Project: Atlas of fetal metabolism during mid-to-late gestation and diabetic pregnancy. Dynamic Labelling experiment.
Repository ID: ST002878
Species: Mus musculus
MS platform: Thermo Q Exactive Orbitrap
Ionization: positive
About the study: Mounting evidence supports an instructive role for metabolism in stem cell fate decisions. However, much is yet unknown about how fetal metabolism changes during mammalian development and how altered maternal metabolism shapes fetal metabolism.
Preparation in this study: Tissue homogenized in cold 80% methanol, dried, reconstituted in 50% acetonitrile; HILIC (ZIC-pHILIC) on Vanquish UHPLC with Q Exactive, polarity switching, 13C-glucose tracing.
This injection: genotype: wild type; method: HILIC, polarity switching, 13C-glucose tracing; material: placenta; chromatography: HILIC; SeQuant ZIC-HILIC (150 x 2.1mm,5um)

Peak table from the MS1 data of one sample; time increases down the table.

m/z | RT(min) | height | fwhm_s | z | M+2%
140.959 | 2.45 | 7.1e3 | 30 | - | -
269.991 | 2.45 | 5.9e3 | 42 | - | -
421.172 | 2.45 | 5.2e3 | 98 | - | -
161.092 | 2.51 | 2.0e4 | 33 | - | -
246.156 | 2.51 | 8.5e3 | 16 | - | -
183.074 | 2.51 | 8.1e3 | 19 | - | -
113.119 | 2.51 | 6.9e3 | 13 | - | -
206.089 | 2.51 | 6.3e3 | 85 | - | -
296.098 | 2.51 | 5.6e3 | 13 | - | -
283.174 | 2.51 | 4.2e3 | 49 | - | -
130.086 | 2.56 | 6.4e4 | 36 | - | -
221.169 | 2.56 | 2.6e4 | 20 | 2 | -
285.289 | 2.56 | 1.2e4 | 20 | - | -
265.079 | 2.56 | 6.1e3 | 20 | - | -
286.860 | 2.56 | 5.8e3 | 20 | - | -
127.050 | 2.61 | 4.1e4 | 29 | - | -
112.108 | 2.61 | 3.6e4 | 39 | - | -
125.071 | 2.61 | 3.4e4 | 26 | - | -
302.304 | 2.61 | 1.5e4 | 20 | - | -
123.064 | 2.61 | 1.2e4 | 17 | - | -
80.948 | 2.61 | 1.2e4 | 46 | - | -
199.107 | 2.61 | 5.7e3 | 29 | - | -
352.831 | 2.61 | 4.8e3 | 20 | - | -
171.109 | 2.61 | 4.6e3 | 39 | - | -
88.022 | 2.67 | 6.0e4 | 17 | - | -
154.050 | 2.67 | 4.1e4 | 23 | - | -
136.039 | 2.67 | 2.7e4 | 23 | - | -
119.060 | 2.67 | 1.7e4 | 17 | - | -
112.118 | 2.67 | 1.5e4 | 121 | - | -
79.042 | 2.67 | 1.3e4 | 17 | - | -
175.047 | 2.67 | 1.2e4 | 17 | - | -
80.050 | 2.67 | 1.1e4 | 23 | - | -
108.045 | 2.67 | 5.2e3 | 13 | - | -
112.125 | 2.67 | 4.7e3 | 26 | - | -
123.049 | 2.73 | 2.8e4 | 20 | - | -
206.081 | 2.73 | 1.8e4 | 23 | - | -
96.045 | 2.73 | 1.3e4 | 16 | - | -
113.118 | 2.73 | 9.9e3 | 16 | - | -
97.040 | 2.73 | 9.0e3 | 16 | - | -
154.097 | 2.73 | 8.5e3 | 23 | - | -
129.957 | 2.73 | 7.4e3 | 114 | - | -
284.863 | 2.73 | 7.1e3 | 29 | - | -
103.956 | 2.73 | 5.8e3 | 26 | - | -
113.096 | 2.73 | 5.6e3 | 69 | - | -
128.143 | 2.73 | 4.5e3 | 29 | - | -
146.925 | 2.73 | 4.0e3 | 78 | - | -
170.092 | 2.78 | 2.0e4 | 33 | - | -
124.039 | 2.78 | 1.7e4 | 46 | - | -
169.058 | 2.78 | 1.1e4 | 23 | - | -
314.017 | 2.78 | 8.5e3 | 46 | - | -
213.030 | 2.78 | 6.6e3 | 39 | - | -
177.991 | 2.78 | 4.8e3 | 13 | - | -
169.133 | 2.78 | 3.8e3 | 23 | - | -
318.299 | 2.84 | 7.6e3 | 16 | - | -
148.982 | 2.84 | 7.1e3 | 13 | - | -
144.138 | 2.84 | 5.2e3 | 39 | - | -
87.056 | 2.84 | 3.4e3 | 36 | - | -
168.065 | 2.89 | 6.6e4 | 26 | 1 | -
150.055 | 2.89 | 4.4e4 | 23 | - | -
147.076 | 2.89 | 1.8e4 | 26 | - | -
250.093 | 2.89 | 1.7e4 | 23 | - | -
110.072 | 2.89 | 7.0e3 | 95 | - | -
252.108 | 2.89 | 6.1e3 | 23 | - | -
112.120 | 2.89 | 5.3e3 | 36 | - | -
238.107 | 2.89 | 4.9e3 | 16 | - | -
94.065 | 2.89 | 4.3e3 | 26 | - | -
90.018 | 2.89 | 4.3e3 | 20 | - | -
193.108 | 2.89 | 4.0e3 | 16 | - | -
88.022 | 2.94 | 9.3e4 | 23 | - | -
88.076 | 2.94 | 9.2e4 | 19 | - | -
95.086 | 2.94 | 8.1e4 | 39 | - | -
134.060 | 2.94 | 5.9e4 | 13 | - | -
254.117 | 2.94 | 1.5e4 | 26 | - | -
245.058 | 2.94 | 8.8e3 | 49 | - | -
182.048 | 2.94 | 8.7e3 | 29 | - | -
300.180 | 2.94 | 8.4e3 | 49 | - | -
247.167 | 2.94 | 6.9e3 | 42 | - | -
156.077 | 2.94 | 6.1e3 | 49 | - | -
206.025 | 2.94 | 5.9e3 | 82 | - | -
147.044 | 2.94 | 5.8e3 | 36 | - | -
117.070 | 2.94 | 4.7e3 | 68 | - | -
105.111 | 2.94 | 4.3e3 | 52 | - | -
199.973 | 2.94 | 4.0e3 | 16 | - | -
270.133 | 2.94 | 3.9e3 | 26 | - | -
103.087 | 2.94 | 3.6e3 | 39 | - | -
142.086 | 2.99 | 9.0e4 | 29 | 1 | -
266.138 | 2.99 | 6.4e4 | 36 | 1 | -
244.154 | 2.99 | 5.5e4 | 39 | 1 | 11
202.107 | 2.99 | 5.1e4 | 26 | 1 | -
95.061 | 2.99 | 4.5e4 | 104 | - | -
132.065 | 2.99 | 4.1e4 | 52 | - | -
134.081 | 2.99 | 2.8e4 | 23 | - | -
182.056 | 2.99 | 2.1e4 | 32 | - | -
85.028 | 2.99 | 1.6e4 | 26 | - | -
246.183 | 2.99 | 1.3e4 | 13 | - | -
248.127 | 2.99 | 1.3e4 | 26 | - | -
246.180 | 2.99 | 9.2e3 | 16 | - | -
178.053 | 2.99 | 9.1e3 | 26 | - | -
206.117 | 2.99 | 9.1e3 | 29 | - | -
232.165 | 2.99 | 8.9e3 | 20 | - | -
264.081 | 2.99 | 8.8e3 | 55 | - | -
290.195 | 2.99 | 8.6e3 | 35 | - | -
212.108 | 2.99 | 8.6e3 | 52 | - | -
235.012 | 2.99 | 8.3e3 | 36 | - | -
280.154 | 2.99 | 7.1e3 | 39 | - | -
246.114 | 2.99 | 7.0e3 | 26 | - | -
174.149 | 2.99 | 7.0e3 | 26 | - | -
214.064 | 2.99 | 7.0e3 | 36 | - | -
217.118 | 2.99 | 6.1e3 | 19 | - | -
227.102 | 2.99 | 6.0e3 | 33 | - | -
185.092 | 2.99 | 5.9e3 | 29 | - | -
176.091 | 2.99 | 5.6e3 | 29 | - | -
267.008 | 2.99 | 5.5e3 | 20 | - | -
245.095 | 2.99 | 5.2e3 | 23 | - | -
109.032 | 2.99 | 5.0e3 | 13 | - | -
235.075 | 2.99 | 4.6e3 | 23 | - | -
158.096 | 2.99 | 3.9e3 | 26 | - | -
106.087 | 3.05 | 2.2e4 | 26 | - | -
154.061 | 3.05 | 1.8e4 | 23 | - | -
232.166 | 3.05 | 1.4e4 | 29 | - | -
169.061 | 3.05 | 1.2e4 | 72 | - | -
200.091 | 3.05 | 8.0e3 | 42 | - | -
346.221 | 3.05 | 7.7e3 | 49 | - | -
114.128 | 3.05 | 7.3e3 | 52 | - | -
232.040 | 3.05 | 6.4e3 | 88 | - | -
175.108 | 3.05 | 6.2e3 | 16 | - | -
156.948 | 3.05 | 5.8e3 | 26 | - | -
212.111 | 3.05 | 5.2e3 | 46 | - | -
376.258 | 3.05 | 4.8e3 | 33 | - | -
72.045 | 3.05 | 4.7e3 | 36 | - | -
227.139 | 3.05 | 4.3e3 | 42 | - | -
113.035 | 3.11 | 5.7e4 | 26 | - | -
90.055 | 3.11 | 4.2e4 | 39 | - | -
215.048 | 3.11 | 3.3e4 | 36 | - | -
273.045 | 3.11 | 1.7e4 | 23 | - | -
171.076 | 3.11 | 1.5e4 | 39 | - | -
310.164 | 3.11 | 1.2e4 | 46 | - | -
188.037 | 3.11 | 1.0e4 | 39 | - | -
117.055 | 3.11 | 1.0e4 | 23 | - | -
212.081 | 3.11 | 9.6e3 | 32 | - | -
233.152 | 3.11 | 8.6e3 | 33 | - | -
255.144 | 3.11 | 7.0e3 | 29 | - | -
313.037 | 3.11 | 6.8e3 | 16 | - | -
334.111 | 3.11 | 5.3e3 | 33 | - | -
206.067 | 3.11 | 5.3e3 | 16 | - | -
318.899 | 3.11 | 5.3e3 | 43 | - | -
116.107 | 3.11 | 4.4e3 | 29 | - | -
151.061 | 3.16 | 8.8e4 | 29 | 1 | -
173.081 | 3.16 | 2.4e4 | 49 | - | -
162.998 | 3.16 | 1.8e4 | 23 | - | -
126.022 | 3.16 | 1.6e4 | 29 | - | -
211.996 | 3.16 | 1.6e4 | 26 | - | -
305.085 | 3.16 | 1.0e4 | 29 | - | -
288.180 | 3.16 | 9.8e3 | 46 | - | -
377.145 | 3.16 | 9.7e3 | 23 | - | -
99.044 | 3.16 | 8.5e3 | 42 | - | -
251.063 | 3.16 | 8.2e3 | 13 | - | -
204.086 | 3.16 | 5.4e3 | 26 | - | -
186.112 | 3.16 | 4.6e3 | 23 | - | -
423.960 | 3.16 | 4.5e3 | 43 | - | -
239.102 | 3.21 | 2.5e4 | 26 | - | -
113.071 | 3.21 | 1.3e4 | 26 | - | -
283.103 | 3.21 | 1.0e4 | 26 | - | -
253.093 | 3.21 | 9.8e3 | 23 | - | -
234.089 | 3.21 | 5.0e3 | 29 | - | -
205.118 | 3.21 | 5.0e3 | 26 | - | -
236.081 | 3.21 | 4.6e3 | 55 | - | -
212.127 | 3.21 | 4.5e3 | 23 | - | -
115.058 | 3.21 | 4.5e3 | 36 | - | -
266.914 | 3.21 | 4.3e3 | 62 | - | -
132.011 | 3.21 | 3.9e3 | 19 | - | -
103.054 | 3.27 | 6.2e4 | 13 | - | -
319.164 | 3.27 | 3.1e4 | 36 | 1 | -
631.802 | 3.27 | 2.0e4 | 16 | - | -
257.121 | 3.27 | 1.2e4 | 39 | - | -
180.088 | 3.27 | 6.9e3 | 29 | - | -
251.988 | 3.27 | 4.8e3 | 16 | - | -
264.126 | 3.27 | 4.6e3 | 23 | - | -
155.081 | 3.27 | 4.1e3 | 39 | - | -
402.015 | 3.27 | 4.0e3 | 36 | - | -
160.133 | 3.32 | 5.6e4 | 33 | 1 | -
156.998 | 3.32 | 2.2e4 | 16 | - | -
180.032 | 3.32 | 2.1e4 | 26 | - | -
192.086 | 3.32 | 1.2e4 | 39 | - | -
146.081 | 3.32 | 1.2e4 | 49 | - | -
277.198 | 3.32 | 1.1e4 | 121 | - | -
312.129 | 3.32 | 1.0e4 | 29 | - | -
421.977 | 3.32 | 7.3e3 | 26 | - | -
120.076 | 3.32 | 7.1e3 | 13 | - | -
112.125 | 3.32 | 5.4e3 | 72 | - | -
467.986 | 3.32 | 5.4e3 | 26 | - | -
137.132 | 3.32 | 5.0e3 | 55 | - | -
527.941 | 3.32 | 4.1e3 | 26 | - | -
486.838 | 3.32 | 3.6e3 | 23 | - | -
131.049 | 3.38 | 1.7e4 | 36 | - | -
316.014 | 3.38 | 1.2e4 | 39 | - | -
356.006 | 3.38 | 1.2e4 | 20 | - | -
269.100 | 3.38 | 9.0e3 | 26 | - | -
166.093 | 3.38 | 8.0e3 | 13 | - | -
156.065 | 3.38 | 6.6e3 | 39 | - | -
231.084 | 3.38 | 6.4e3 | 20 | - | -
290.883 | 3.38 | 5.8e3 | 46 | - | -
479.190 | 3.38 | 5.6e3 | 17 | - | -
144.081 | 3.38 | 4.7e3 | 16 | - | -
461.970 | 3.38 | 3.8e3 | 26 | - | -
169.133 | 3.38 | 3.8e3 | 26 | - | -
424.863 | 3.38 | 3.8e3 | 16 | - | -
135.003 | 3.38 | 3.6e3 | 17 | - | -
114.055 | 3.43 | 8.5e4 | 49 | - | -
229.118 | 3.43 | 3.9e3 | 23 | - | -
256.117 | 3.49 | 8.2e4 | 39 | - | -
274.164 | 3.49 | 4.1e4 | 56 | 1 | -
120.066 | 3.49 | 2.5e4 | 43 | - | -
257.113 | 3.49 | 9.8e3 | 36 | - | -
214.143 | 3.49 | 7.7e3 | 39 | - | -
98.984 | 3.49 | 4.9e3 | 88 | - | -
171.109 | 3.49 | 3.5e3 | 23 | - | -
275.109 | 3.54 | 2.2e4 | 33 | - | -
361.138 | 3.54 | 6.4e3 | 20 | - | -
252.054 | 3.54 | 6.1e3 | 13 | - | -
260.149 | 3.54 | 4.4e3 | 30 | - | -
141.102 | 3.54 | 3.9e3 | 36 | - | -
184.133 | 3.54 | 3.6e3 | 23 | - | -
328.095 | 3.60 | 1.7e4 | 16 | - | -
280.090 | 3.60 | 6.1e3 | 20 | - | -
302.159 | 3.60 | 5.7e3 | 33 | - | -
227.102 | 3.60 | 4.5e3 | 16 | - | -
95.086 | 3.65 | 8.2e4 | 52 | - | -
126.066 | 3.65 | 4.4e4 | 29 | - | -
139.050 | 3.65 | 4.0e4 | 26 | - | -
319.139 | 3.65 | 1.9e4 | 30 | - | -
164.037 | 3.65 | 1.2e4 | 30 | - | -
332.868 | 3.65 | 1.1e4 | 42 | - | -
219.136 | 3.65 | 9.9e3 | 29 | - | -
112.119 | 3.65 | 8.3e3 | 85 | - | -
258.108 | 3.65 | 8.2e3 | 26 | - | -
137.059 | 3.65 | 8.1e3 | 39 | - | -
117.091 | 3.65 | 5.1e3 | 49 | - | -
365.127 | 3.65 | 4.1e3 | 33 | - | -
179.048 | 3.70 | 4.5e4 | 20 | - | -
112.108 | 3.70 | 4.2e4 | 98 | - | -
162.022 | 3.70 | 3.2e4 | 20 | - | -
74.061 | 3.70 | 2.7e4 | 16 | - | -
146.027 | 3.70 | 1.3e4 | 33 | - | -
192.102 | 3.70 | 1.1e4 | 32 | - | -
223.012 | 3.70 | 9.8e3 | 23 | - | -
174.076 | 3.70 | 9.5e3 | 62 | - | -
201.030 | 3.70 | 8.6e3 | 16 | - | -
234.185 | 3.70 | 5.7e3 | 78 | - | -
103.054 | 3.76 | 6.5e4 | 26 | - | -
228.097 | 3.76 | 2.2e4 | 29 | - | -
121.028 | 3.76 | 1.8e4 | 16 | - | -
125.082 | 3.76 | 1.4e4 | 16 | - | -
362.085 | 3.76 | 1.2e4 | 23 | - | -
110.060 | 3.76 | 9.0e3 | 36 | - | -
310.139 | 3.76 | 8.7e3 | 13 | - | -
76.040 | 3.76 | 6.9e3 | 26 | - | -
663.451 | 3.76 | 5.8e3 | 23 | - | -
107.049 | 3.81 | 5.9e4 | 19 | - | -
284.294 | 3.81 | 5.8e4 | 13 | - | -
197.980 | 3.81 | 5.8e4 | 16 | - | -
230.138 | 3.81 | 4.0e4 | 43 | - | -
209.068 | 3.81 | 4.0e4 | 19 | - | -
250.042 | 3.81 | 3.5e4 | 10 | - | -
146.117 | 3.81 | 2.7e4 | 29 | - | -
204.043 | 3.81 | 2.7e4 | 26 | - | -
206.102 | 3.81 | 2.6e4 | 32 | - | -
158.081 | 3.81 | 2.4e4 | 65 | - | -
113.109 | 3.81 | 2.1e4 | 127 | - | -
215.076 | 3.81 | 1.9e4 | 36 | - | -
275.074 | 3.81 | 1.9e4 | 26 | - | -
114.062 | 3.81 | 1.2e4 | 13 | - | -
253.128 | 3.81 | 1.2e4 | 13 | - | -
226.068 | 3.81 | 1.1e4 | 23 | - | -
186.076 | 3.81 | 1.1e4 | 19 | - | -
121.065 | 3.81 | 1.1e4 | 10 | - | -
163.041 | 3.81 | 1.0e4 | 19 | - | -
168.065 | 3.81 | 1.0e4 | 39 | - | -
162.013 | 3.81 | 7.5e3 | 20 | - | -
100.040 | 3.81 | 6.6e3 | 52 | - | -
171.101 | 3.81 | 5.2e3 | 29 | - | -
219.097 | 3.87 | 5.8e4 | 26 | - | -
187.107 | 3.87 | 4.7e4 | 16 | - | -
136.048 | 3.87 | 3.4e4 | 23 | - | -
159.065 | 3.87 | 3.3e4 | 29 | - | -
158.106 | 3.87 | 2.8e4 | 23 | - | -
161.092 | 3.87 | 2.6e4 | 13 | - | -
217.118 | 3.87 | 2.3e4 | 23 | - | -
115.063 | 3.87 | 2.1e4 | 19 | - | -
241.079 | 3.87 | 1.8e4 | 32 | - | -
140.107 | 3.87 | 1.3e4 | 39 | - | -
170.092 | 3.87 | 9.4e3 | 19 | - | -
227.139 | 3.87 | 9.4e3 | 29 | - | -
384.220 | 3.87 | 9.2e3 | 124 | - | -
122.081 | 3.87 | 8.5e3 | 78 | - | -
270.110 | 3.87 | 8.4e3 | 49 | - | -
198.112 | 3.87 | 6.7e3 | 104 | - | -
118.050 | 3.87 | 6.3e3 | 19 | - | -
105.070 | 3.87 | 5.9e3 | 59 | - | -
203.034 | 3.87 | 5.7e3 | 16 | - | -
140.959 | 3.87 | 5.5e3 | 42 | - | -
158.095 | 3.87 | 4.5e3 | 19 | - | -
452.320 | 3.87 | 4.1e3 | 33 | - | -
158.123 | 3.92 | 8.5e4 | 23 | - | -
226.082 | 3.92 | 5.6e4 | 26 | 1 | -
158.126 | 3.92 | 3.7e4 | 23 | - | -
198.087 | 3.92 | 3.5e4 | 29 | - | -
218.149 | 3.92 | 2.7e4 | 32 | - | -
218.147 | 3.92 | 2.1e4 | 29 | - | -
181.052 | 3.92 | 2.1e4 | 23 | - | -
332.330 | 3.92 | 1.5e4 | 39 | - | -
158.139 | 3.92 | 1.5e4 | 23 | - | -
158.097 | 3.92 | 1.4e4 | 16 | - | -
212.074 | 3.92 | 1.1e4 | 32 | - | -
186.087 | 3.92 | 7.0e3 | 32 | - | -
202.071 | 3.92 | 6.9e3 | 16 | - | -
294.032 | 3.92 | 6.8e3 | 29 | - | -
462.145 | 3.92 | 6.7e3 | 85 | - | -
296.148 | 3.92 | 5.3e3 | 32 | - | -
119.090 | 3.92 | 5.0e3 | 59 | - | -
153.138 | 3.92 | 4.5e3 | 88 | - | -
89.079 | 3.92 | 4.3e3 | 104 | - | -
189.073 | 3.98 | 4.6e4 | 29 | - | -
248.063 | 3.98 | 3.5e4 | 26 | - | -
113.035 | 3.98 | 2.9e4 | 19 | - | -
267.133 | 3.98 | 2.9e4 | 29 | - | -
141.113 | 3.98 | 2.5e4 | 43 | - | -
289.040 | 3.98 | 2.3e4 | 19 | - | -
218.130 | 3.98 | 2.0e4 | 36 | - | -
320.096 | 3.98 | 1.6e4 | 26 | - | -
226.904 | 3.98 | 1.2e4 | 36 | - | -
188.054 | 3.98 | 9.6e3 | 19 | - | -
170.081 | 3.98 | 7.3e3 | 19 | - | -
601.332 | 3.98 | 6.7e3 | 23 | - | -
264.037 | 3.98 | 5.2e3 | 13 | - | -
151.086 | 3.98 | 3.5e3 | 52 | - | -
159.114 | 4.03 | 4.8e4 | 26 | - | -
229.154 | 4.03 | 4.4e4 | 39 | 1 | -
255.133 | 4.03 | 3.0e4 | 36 | - | -
167.091 | 4.03 | 1.8e4 | 19 | - | -
191.102 | 4.03 | 1.5e4 | 23 | - | -
311.022 | 4.03 | 1.0e4 | 16 | - | -
161.096 | 4.03 | 8.2e3 | 52 | - | -
157.122 | 4.03 | 7.1e3 | 52 | - | -
318.190 | 4.08 | 7.6e4 | 42 | 1 | -
158.109 | 4.08 | 4.1e4 | 32 | - | -
298.114 | 4.08 | 3.4e4 | 26 | - | -
141.066 | 4.08 | 3.2e4 | 23 | - | -
199.180 | 4.08 | 2.9e4 | 143 | - | -
315.227 | 4.08 | 1.5e4 | 23 | - | -
261.216 | 4.08 | 1.0e4 | 23 | - | -
288.143 | 4.08 | 9.6e3 | 32 | - | -
181.122 | 4.08 | 7.5e3 | 75 | - | -
314.017 | 4.08 | 7.4e3 | 39 | - | -
290.268 | 4.08 | 7.0e3 | 114 | - | -
243.206 | 4.08 | 6.6e3 | 16 | - | -
226.107 | 4.08 | 5.5e3 | 84 | - | -
148.060 | 4.14 | 4.6e4 | 19 | - | -
246.133 | 4.14 | 2.4e4 | 33 | - | -
221.092 | 4.14 | 2.0e4 | 23 | - | -
181.009 | 4.14 | 1.3e4 | 20 | - | -
155.045 | 4.14 | 1.2e4 | 13 | - | -
230.247 | 4.14 | 1.0e4 | 62 | - | -
156.077 | 4.14 | 6.6e3 | 19 | - | -
162.070 | 4.19 | 6.6e4 | 16 | - | -
295.065 | 4.19 | 5.3e4 | 20 | - | -
137.051 | 4.19 | 5.2e4 | 13 | - | -
106.050 | 4.19 | 4.6e4 | 20 | - | -
189.087 | 4.19 | 3.7e4 | 23 | - | -
171.076 | 4.19 | 3.3e4 | 19 | - | -
137.050 | 4.19 | 2.8e4 | 23 | - | -
213.094 | 4.19 | 2.5e4 | 39 | - | -
160.025 | 4.19 | 2.2e4 | 23 | - | -
119.035 | 4.19 | 2.1e4 | 16 | - | -
192.138 | 4.19 | 1.3e4 | 78 | - | -
246.032 | 4.19 | 1.2e4 | 19 | - | -
139.097 | 4.19 | 9.8e3 | 13 | - | -
269.074 | 4.19 | 8.6e3 | 23 | - | -
144.065 | 4.24 | 8.2e4 | 20 | - | -
136.075 | 4.24 | 6.3e4 | 17 | - | -
231.073 | 4.24 | 5.3e4 | 17 | - | -
166.047 | 4.24 | 5.1e4 | 17 | - | -
146.060 | 4.24 | 4.8e4 | 20 | - | -
163.073 | 4.24 | 4.0e4 | 16 | - | -
163.086 | 4.24 | 3.0e4 | 13 | - | -
94.065 | 4.24 | 2.3e4 | 20 | - | -
172.060 | 4.24 | 2.3e4 | 26 | - | -
417.126 | 4.24 | 2.1e4 | 17 | - | -
120.044 | 4.24 | 2.0e4 | 17 | - | -
302.304 | 4.24 | 1.9e4 | 17 | - | -
478.320 | 4.24 | 8.9e3 | 33 | - | -
201.087 | 4.24 | 8.7e3 | 23 | - | -
174.112 | 4.30 | 5.5e4 | 13 | - | -
236.072 | 4.30 | 4.3e4 | 46 | - | -
300.289 | 4.30 | 4.3e4 | 20 | - | -
216.058 | 4.30 | 4.2e4 | 17 | - | -
304.299 | 4.30 | 3.8e4 | 23 | - | -
445.164 | 4.30 | 3.1e4 | 17 | - | -
144.091 | 4.30 | 3.0e4 | 20 | - | -
192.024 | 4.30 | 2.5e4 | 20 | - | -
